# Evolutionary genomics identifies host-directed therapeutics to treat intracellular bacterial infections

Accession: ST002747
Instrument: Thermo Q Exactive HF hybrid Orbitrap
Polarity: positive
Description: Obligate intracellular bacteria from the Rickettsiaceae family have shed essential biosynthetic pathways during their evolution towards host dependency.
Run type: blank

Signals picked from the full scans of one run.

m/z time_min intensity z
386.2536 0.39 3.2e5 -
489.1830 0.39 2.2e5 -
475.1672 0.39 1.3e5 -
503.1984 0.39 1.2e5 -
375.3215 0.39 9.4e4 -
428.3008 0.39 8.6e4 -
335.0105 0.40 1.6e5 -
297.1536 0.40 1.4e5 -
385.9479 0.40 1.4e5 -
516.3014 0.40 1.3e5 -
226.1801 0.40 1.3e5 -
365.1055 0.40 1.1e5 -
336.3258 0.40 7.8e4 -
332.2793 0.41 1.5e5 -
275.1100 0.42 4.9e5 -
420.3320 0.42 2.7e5 -
243.9415 0.42 2.2e5 -
296.1693 0.42 2.1e5 -
412.2092 0.42 1.8e5 -
372.1840 0.42 1.6e5 -
364.3423 0.42 1.5e5 -
336.3107 0.42 1.3e5 -
319.2843 0.42 1.3e5 -
352.2467 0.42 1.3e5 -
402.2336 0.42 1.3e5 -
314.1808 0.42 1.0e5 -
310.1851 0.42 9.6e4 -
490.2850 0.42 8.4e4 -
350.3263 0.42 8.3e4 -
500.3229 0.42 7.8e4 -
424.3633 0.42 5.6e5 1
359.2402 0.42 5.4e5 -
247.1152 0.42 4.8e5 -
225.1211 0.42 4.8e5 -
468.3895 0.42 4.5e5 1
229.1047 0.42 4.3e5 -
394.3528 0.42 4.2e5 -
253.1159 0.42 4.1e5 -
452.3945 0.42 4.1e5 1
570.4577 0.42 4.1e5 1
